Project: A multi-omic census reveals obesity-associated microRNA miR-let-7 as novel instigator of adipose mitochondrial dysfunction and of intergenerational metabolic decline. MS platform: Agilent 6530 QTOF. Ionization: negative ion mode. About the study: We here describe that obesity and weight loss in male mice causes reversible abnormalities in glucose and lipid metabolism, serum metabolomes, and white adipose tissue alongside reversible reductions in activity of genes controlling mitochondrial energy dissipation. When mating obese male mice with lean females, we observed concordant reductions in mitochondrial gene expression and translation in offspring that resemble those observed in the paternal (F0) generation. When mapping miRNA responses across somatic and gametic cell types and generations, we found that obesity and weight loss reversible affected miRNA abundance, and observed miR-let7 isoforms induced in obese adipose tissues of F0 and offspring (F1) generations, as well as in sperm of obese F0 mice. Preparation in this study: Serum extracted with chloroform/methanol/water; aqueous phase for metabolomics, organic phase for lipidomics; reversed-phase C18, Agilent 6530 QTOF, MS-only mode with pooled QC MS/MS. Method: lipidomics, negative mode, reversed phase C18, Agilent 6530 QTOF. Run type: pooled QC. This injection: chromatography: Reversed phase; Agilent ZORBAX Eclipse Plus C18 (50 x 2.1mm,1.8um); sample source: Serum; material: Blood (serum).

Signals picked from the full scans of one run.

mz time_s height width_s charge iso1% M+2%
374.0291 649 5.0e2 8 - - -
704.0016 649 4.4e2 5 - - -
347.1467 649 4.2e2 7 - - -
726.9819 649 4.0e2 20 - - -
1018.9939 649 3.9e2 6 - - -
341.1050 651 8.8e2 7 - - -
487.3037 651 8.3e2 25 - - -
325.1810 651 8.0e2 22 - - -
966.8520 651 5.7e2 5 - - -
949.0001 651 5.7e2 23 - - -
156.0266 651 5.0e2 22 - - -
234.9764 651 5.0e2 6 - - -
292.1973 651 4.7e2 5 - - -
297.1447 651 4.4e2 12 - - -
594.9722 651 4.3e2 17 - - -
540.0007 651 4.1e2 7 - - -
271.0827 651 4.0e2 12 - - -
113.9893 651 1.1e3 66 - - -
724.9899 651 7.8e2 3 - - -
134.0445 651 7.7e2 7 - - -
307.9967 651 6.4e2 27 - - -
212.1011 651 5.0e2 7 - - -
309.1769 651 1.2e3 6 - - -
531.0004 651 1.2e3 46 - - -
364.9780 651 9.0e2 54 - - -
225.0196 651 8.7e2 7 - - -
896.9879 651 5.1e2 17 - - -
935.8858 651 4.3e2 6 - - -
307.0258 652 8.2e2 5 - - -
472.0040 652 6.2e2 24 - - -
116.9291 652 5.9e2 11 - - -
465.0071 652 5.8e2 4 - - -
456.0256 652 5.8e2 3 - - -
102.9310 652 5.7e2 17 - - -
481.1680 652 4.8e2 8 - - -
793.0132 652 4.6e2 9 - - -
1177.7778 652 4.1e2 7 - - -
486.9962 652 4.0e2 3 - - -
159.0773 653 1.3e3 5 - - -
447.0313 653 1.0e3 12 - - -
197.9616 653 7.8e2 27 - - -
471.0239 653 7.7e2 31 - - -
142.1193 653 7.3e2 3 - - -
383.0125 653 6.6e2 24 - - -
972.9556 653 5.9e2 3 - - -
241.2155 653 5.5e2 27 - - -
799.0197 653 4.8e2 8 - - -
874.0140 653 4.3e2 4 - - -
983.0066 654 1.1e3 28 - - -
684.9770 654 9.3e2 64 - - -
415.3066 654 6.5e2 13 - - -
381.2321 654 5.2e2 4 - - -
359.1881 654 5.1e2 15 - - -
139.0107 654 4.5e2 6 - - -
984.9795 654 4.0e2 7 - - -
387.1899 654 1.1e3 4 - - -
376.1032 654 1.0e3 11 - - -
179.0567 654 8.7e2 30 - - -
113.1021 654 7.6e2 5 - - -
772.9973 654 7.6e2 37 - - -
441.2519 654 7.1e2 7 - - -
301.0040 654 6.8e2 5 - - -
813.0087 654 6.3e2 37 - - -
379.0864 654 5.8e2 8 - - -
297.2416 654 5.6e2 12 - - -
656.8826 654 5.6e2 11 - - -
538.0242 654 5.2e2 12 - - -
724.9958 654 7.1e2 4 - - -
381.2265 654 6.1e2 14 - - -
417.3198 654 5.3e2 9 - - -
269.2438 654 5.2e2 2 - - -
241.1000 654 5.2e2 4 - - -
156.0302 654 4.8e2 4 - - -
908.9892 654 4.7e2 4 - - -
934.9834 654 4.3e2 6 - - -
155.0012 654 1.4e3 47 - - -
225.0238 654 9.3e2 2 - - -
282.9751 654 8.3e2 27 - - -
529.0220 654 5.4e2 1 - - -
1043.0149 654 5.0e2 4 - - -
732.9969 654 4.9e2 13 - - -
512.3499 654 4.8e2 5 - - -
1080.9613 654 4.6e2 7 - - -
990.9867 654 4.4e2 7 - - -
240.9783 655 9.7e2 11 - - -
441.0039 655 9.1e2 7 - - -
605.0039 655 9.1e2 82 - - -
486.9822 655 5.2e2 4 - - -
363.9841 655 4.8e2 3 - - -
253.0296 655 8.9e2 7 - - -
553.0339 655 7.6e2 7 - - -
480.9756 655 7.3e2 8 - - -
274.9612 655 7.1e2 11 - - -
297.0859 655 6.9e2 8 - - -
181.0714 655 6.6e2 6 - - -
401.1308 655 6.0e2 3 - - -
657.0194 655 5.4e2 31 - - -
663.0191 655 5.0e2 9 - - -
820.9973 655 4.0e2 5 - - -
511.0159 655 7.3e2 46 - - -
